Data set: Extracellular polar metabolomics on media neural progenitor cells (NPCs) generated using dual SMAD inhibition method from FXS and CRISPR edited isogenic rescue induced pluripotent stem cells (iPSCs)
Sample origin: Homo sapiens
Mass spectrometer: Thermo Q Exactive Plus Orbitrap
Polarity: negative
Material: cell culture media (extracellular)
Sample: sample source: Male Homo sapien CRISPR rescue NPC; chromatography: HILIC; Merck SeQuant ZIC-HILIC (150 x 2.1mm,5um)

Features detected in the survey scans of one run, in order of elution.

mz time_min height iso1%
165.077 10.45 8.9e4 -
203.056 10.45 8.7e4 -
185.046 10.45 8.5e4 -
149.035 10.45 8.5e4 -
94.985 10.45 8.4e4 -
213.078 10.45 8.3e4 -
189.041 10.45 8.2e4 -
176.082 10.45 7.8e4 -
177.041 10.45 7.4e4 -
162.030 10.45 7.3e4 -
170.046 10.45 7.1e4 -
188.093 10.45 6.4e4 -
115.029 10.45 6.2e4 -
110.043 10.45 6.0e4 -
150.041 10.45 5.7e4 -
252.930 10.45 5.5e4 -
136.050 10.47 6.2e5 -
163.062 10.47 6.2e5 -
149.046 10.47 3.4e5 -
119.024 10.47 3.3e5 -
187.062 10.47 3.2e5 -
177.077 10.47 3.1e5 -
138.066 10.47 2.1e5 -
200.093 10.47 1.8e5 -
225.089 10.47 1.8e5 -
161.082 10.47 1.4e5 -
148.062 10.47 1.3e5 -
138.030 10.47 1.3e5 -
146.054 10.47 1.3e5 -
191.093 10.47 1.2e5 -
243.100 10.47 1.2e5 -
135.019 10.47 1.2e5 -
135.066 10.47 1.1e5 -
242.104 10.47 1.1e5 -
154.086 10.47 1.0e5 -
328.925 10.47 9.9e4 -
224.094 10.47 9.4e4 -
147.055 10.47 9.0e4 -
140.045 10.47 8.9e4 -
182.046 10.47 8.7e4 -
176.057 10.47 8.2e4 -
269.116 10.47 7.2e4 -
151.061 10.47 7.0e4 -
108.032 10.47 7.0e4 -
137.046 10.47 6.8e4 -
198.954 10.47 6.3e4 -
227.068 10.47 6.2e4 -
240.100 10.47 6.0e4 -
165.066 10.47 5.8e4 -
123.030 10.47 5.7e4 -
172.963 10.50 1.1e5 -
168.980 10.50 7.2e4 -
136.990 10.50 5.9e4 -
75.007 10.52 6.6e5 -
427.061 10.52 1.6e5 -
220.101 10.52 6.2e4 -
158.126 10.52 6.0e4 -
288.909 10.54 2.4e5 -
172.965 10.54 1.5e5 -
132.029 10.54 8.1e4 -
153.030 10.54 6.5e4 -
232.937 10.54 6.4e4 -
370.869 10.57 4.8e5 28
96.968 10.57 3.3e5 -
91.029 10.59 6.8e5 -
311.902 10.59 2.9e5 -
172.969 10.59 1.1e5 -
430.836 10.59 9.0e4 -
203.093 10.59 8.9e4 -
276.973 10.59 6.9e4 -
274.880 10.59 6.0e4 -
154.953 10.59 5.8e4 -
138.055 10.59 5.8e4 -
187.097 10.59 5.7e4 -
88.987 10.62 4.8e5 -
133.051 10.62 3.9e5 -
150.030 10.62 1.7e5 -
135.030 10.62 1.5e5 -
132.019 10.62 1.1e5 -
140.045 10.62 9.6e4 -
176.057 10.62 9.0e4 -
212.094 10.62 8.8e4 -
199.073 10.62 7.3e4 -
366.886 10.62 6.7e4 -
117.054 10.62 6.4e4 -
256.991 10.64 1.4e5 -
352.858 10.64 9.4e4 11
94.950 10.64 8.5e4 -
287.912 10.64 8.4e4 -
170.081 10.64 5.7e4 -
137.939 10.66 2.9e5 -
209.934 10.66 8.4e4 -
444.031 10.66 5.4e4 18
133.050 10.69 4.2e5 -
200.986 10.69 7.0e4 -
174.016 10.69 6.5e4 -
210.931 10.71 3.6e5 -
411.090 10.71 1.0e5 -
123.901 10.71 6.9e4 -
366.927 10.72 8.6e4 15
640.835 10.72 5.9e4 -
467.142 10.72 5.3e4 34
133.051 10.74 4.2e5 -
288.950 10.74 3.6e5 -
339.200 10.74 3.3e5 22
340.931 10.74 2.8e5 14
139.006 10.74 2.4e5 -
562.858 10.74 2.4e5 29
174.946 10.74 2.2e5 -
388.892 10.74 1.4e5 26
418.908 10.74 1.4e5 26
262.953 10.74 1.2e5 -
466.870 10.74 1.1e5 28
474.843 10.74 1.1e5 36
499.150 10.74 1.1e5 30
544.847 10.74 8.5e4 -
252.925 10.74 7.9e4 -
109.941 10.74 7.2e4 -
335.902 10.74 5.3e4 -
312.172 10.74 1.6e5 11
336.899 10.74 1.6e5 29
326.188 10.74 1.6e5 20
488.924 10.74 1.4e5 -
234.914 10.74 1.3e5 -
485.134 10.74 1.1e5 33
396.865 10.74 9.2e4 43
287.954 10.74 8.4e4 -
410.946 10.76 6.8e5 16
91.029 10.76 6.4e5 -
78.958 10.76 2.2e5 -
142.980 10.76 2.1e5 -
426.880 10.76 2.0e5 23
248.080 10.76 1.8e5 27
166.061 10.76 1.3e5 -
165.040 10.76 1.3e5 -
120.019 10.76 1.3e5 -
111.055 10.76 1.2e5 -
132.019 10.76 1.2e5 -
350.899 10.76 1.1e5 -
76.003 10.76 1.1e5 -
174.066 10.76 9.9e4 -
137.046 10.76 9.1e4 -
92.974 10.76 8.1e4 -
276.018 10.76 8.0e4 -
158.035 10.76 7.9e4 -
98.035 10.76 7.9e4 -
176.046 10.76 7.6e4 -
221.067 10.76 6.2e4 -
288.352 10.76 6.2e4 -
236.912 10.76 5.7e4 -
611.145 10.76 5.5e4 -
408.870 10.76 1.1e5 -
314.958 10.76 1.0e5 -
236.980 10.76 5.8e4 -
138.969 10.78 6.6e5 -
96.955 10.78 5.7e5 -
79.956 10.78 4.0e5 -
74.992 10.78 2.1e5 -
272.922 10.78 1.1e5 -
260.873 10.78 8.0e4 -
452.877 10.78 6.6e4 25
135.030 10.81 1.5e5 -
210.078 10.81 1.1e5 -
148.062 10.81 1.1e5 -
136.939 10.81 7.7e4 -
141.066 10.81 5.8e4 -
152.071 10.81 5.6e4 -
352.959 10.81 4.9e5 -
136.050 10.83 5.2e5 -
115.002 10.83 5.0e5 -
118.941 10.83 3.7e5 -
96.968 10.83 3.2e5 -
96.928 10.83 2.9e5 -
96.953 10.83 2.1e5 -
456.808 10.83 9.6e4 -
120.995 10.83 9.2e4 -
203.093 10.83 8.4e4 -
434.813 10.83 8.1e4 -
194.936 10.83 7.8e4 -
157.030 10.83 7.2e4 -
97.181 10.83 7.1e4 -
152.034 10.83 6.4e4 -
150.041 10.83 6.3e4 -
96.971 10.83 5.5e4 -
79.956 10.86 5.7e5 -
341.109 10.86 5.2e5 16
176.916 10.86 2.4e5 -
196.931 10.86 2.2e5 -
330.842 10.86 1.9e5 -
166.050 10.86 7.9e4 -
450.791 10.86 6.7e4 -
156.926 10.88 4.1e5 -
236.883 10.88 4.0e5 -
314.862 10.88 2.5e5 -
195.926 10.88 2.0e5 -
218.905 10.88 1.1e5 -
238.879 10.88 9.2e4 -
232.874 10.88 7.2e4 -
259.839 10.88 7.1e4 -
336.859 10.90 2.4e5 -
254.894 10.90 2.1e5 -
196.975 10.90 1.9e5 -
218.944 10.90 1.1e5 -
192.022 10.90 9.9e4 -
180.033 10.90 7.6e4 -
308.048 10.90 6.7e4 -
152.917 10.93 8.7e4 -
152.985 10.93 8.3e4 -
138.055 10.93 7.4e4 -
314.876 10.93 5.7e4 -
238.891 10.93 7.3e4 -
356.889 10.93 5.6e4 18
96.963 10.95 4.8e5 -
96.963 10.95 3.0e5 -
272.922 10.95 1.7e5 -
271.925 10.95 1.4e5 -
95.012 10.95 8.9e4 -
253.914 10.96 5.9e5 21
330.892 10.98 5.8e5 15
248.080 10.98 2.3e5 -
408.870 10.98 1.2e5 23
176.046 10.98 1.1e5 -
334.864 10.98 7.0e4 -
141.066 10.98 5.4e4 -
297.153 10.98 3.3e5 19
426.880 10.98 2.5e5 27
410.946 11.00 5.3e5 14
162.066 11.00 4.6e5 -
119.024 11.00 4.3e5 -
198.078 11.00 3.5e5 -
144.056 11.00 3.4e5 -
339.200 11.00 3.2e5 19
174.946 11.00 2.6e5 -
265.148 11.00 2.3e5 -
228.089 11.00 2.3e5 -
164.046 11.00 2.3e5 -
150.030 11.00 2.3e5 -
213.089 11.00 2.2e5 -
89.013 11.00 2.1e5 -
188.057 11.00 2.0e5 -
212.094 11.00 2.0e5 -
234.913 11.00 2.0e5 -
119.060 11.00 1.9e5 -
183.067 11.00 1.8e5 -
156.056 11.00 1.8e5 -
139.937 11.00 1.7e5 -
158.035 11.00 1.7e5 -
191.057 11.00 1.7e5 -
225.089 11.00 1.6e5 -
177.041 11.00 1.6e5 -
158.071 11.00 1.5e5 -
96.055 11.00 1.5e5 -
134.071 11.00 1.4e5 -
204.088 11.00 1.4e5 -
199.062 11.00 1.4e5 -
162.077 11.00 1.4e5 -
173.008 11.00 1.4e5 -
189.040 11.00 1.4e5 -
172.051 11.00 1.3e5 -
142.040 11.00 1.3e5 -
203.057 11.00 1.3e5 -
185.046 11.00 1.3e5 -
149.035 11.00 1.3e5 -
211.073 11.00 1.3e5 -
109.941 11.00 1.3e5 -
172.969 11.00 1.3e5 -
135.011 11.00 1.3e5 -
226.073 11.00 1.2e5 -
213.078 11.00 1.2e5 -
230.104 11.00 1.1e5 -
203.093 11.00 1.1e5 -
224.094 11.00 1.1e5 -
232.084 11.00 1.0e5 -
223.073 11.00 9.9e4 -
98.035 11.00 9.7e4 -
488.924 11.00 9.7e4 -
164.071 11.00 9.3e4 -
184.937 11.00 9.2e4 -
244.084 11.00 9.1e4 -
219.088 11.00 9.0e4 -
135.066 11.00 8.8e4 -
258.921 11.00 8.5e4 -
227.105 11.00 8.0e4 -
188.093 11.00 7.8e4 -
267.100 11.00 7.7e4 -
180.077 11.00 7.6e4 -
149.054 11.00 7.2e4 -
165.066 11.00 7.1e4 -
504.857 11.00 7.0e4 -
236.911 11.00 6.9e4 -
257.115 11.00 6.9e4 -
220.083 11.00 6.9e4 -
274.897 11.00 6.7e4 -
222.078 11.00 6.2e4 -
92.974 11.00 6.2e4 -
227.068 11.00 6.0e4 -
258.099 11.00 5.8e4 -
268.095 11.00 5.8e4 -
215.056 11.00 5.8e4 -
336.899 11.00 1.8e5 26
252.924 11.00 1.2e5 -
396.865 11.00 1.1e5 41
485.134 11.00 1.1e5 25
312.893 11.00 7.6e4 -
388.892 11.02 1.8e5 20
474.843 11.02 1.4e5 29
411.090 11.02 1.1e5 22
640.835 11.02 1.1e5 33
427.136 11.02 6.5e4 19
277.184 11.02 5.6e4 -
562.858 11.03 3.7e5 27
466.869 11.03 1.8e5 30
544.847 11.03 1.2e5 34
499.150 11.03 1.0e5 31
622.825 11.03 6.1e4 29
563.112 11.03 5.6e4 33
210.931 11.05 3.5e5 -
287.912 11.05 1.0e5 -
144.066 11.05 8.2e4 -
467.142 11.05 7.3e4 23
286.912 11.05 4.2e5 -
237.091 11.07 3.6e5 -
288.909 11.07 2.1e5 -
124.006 11.07 1.6e5 -
172.949 11.07 1.2e5 -
364.889 11.07 1.0e5 -
209.934 11.07 8.2e4 -
103.998 11.07 7.6e4 -
139.039 11.07 7.6e4 -
185.154 11.07 6.5e4 -
118.008 11.07 5.8e4 -
366.886 11.07 5.8e4 -
311.902 11.10 3.0e5 -
154.050 11.10 7.0e4 -
111.044 11.10 6.1e4 -
117.054 11.10 6.0e4 -
74.992 11.12 1.9e5 -
172.969 11.12 1.4e5 -
307.151 11.12 5.8e4 -
274.880 11.12 5.6e4 -
135.030 11.14 2.1e5 -
175.024 11.14 2.0e5 -
94.950 11.14 8.1e4 -
153.030 11.14 6.7e4 -
136.014 11.14 5.6e4 -
370.869 11.15 4.6e5 29
133.051 11.17 6.3e5 -
294.888 11.17 2.6e5 -
243.100 11.17 1.2e5 -
98.035 11.17 8.4e4 -
141.066 11.17 7.4e4 -
251.105 11.17 7.1e4 -
122.043 11.17 7.1e4 -
220.101 11.17 7.0e4 -
232.937 11.17 6.9e4 -
156.954 11.17 5.9e4 -
266.116 11.17 5.4e4 -
96.968 11.19 3.8e5 -
94.992 11.19 3.2e5 -
138.055 11.19 5.9e4 -
263.041 11.20 9.4e4 -
203.093 11.22 1.0e5 -
137.071 11.22 5.7e4 -
133.051 11.24 6.4e5 -
234.921 11.24 5.2e5 -
210.078 11.24 2.4e5 -
94.003 11.24 1.8e5 -
200.093 11.24 1.5e5 -
133.059 11.24 1.4e5 -
191.093 11.24 1.4e5 -
134.972 11.24 1.3e5 -
146.054 11.24 1.2e5 -
76.003 11.24 1.0e5 -
140.045 11.24 1.0e5 -
147.055 11.24 1.0e5 -
185.046 11.24 9.0e4 -
100.003 11.24 7.5e4 -
84.019 11.24 7.1e4 -
126.019 11.24 6.8e4 -
252.931 11.24 6.7e4 -
281.108 11.24 6.5e4 -
136.990 11.24 6.4e4 -
152.034 11.24 5.6e4 -
228.915 11.24 5.6e4 -
74.989 11.24 5.5e4 -
172.949 11.26 1.3e5 -
352.858 11.26 8.3e4 -
95.012 11.26 7.9e4 -
212.937 11.26 6.0e4 -
293.891 11.29 3.9e5 -
94.976 11.29 1.9e5 -
156.951 11.29 1.1e5 -
123.901 11.29 5.6e4 -
107.049 11.29 5.4e4 -
430.836 11.31 9.8e4 -
162.959 11.31 7.8e4 -
235.921 11.31 5.4e4 -
175.953 11.34 8.9e4 -
133.051 11.36 4.2e5 -
312.899 11.36 2.0e5 -
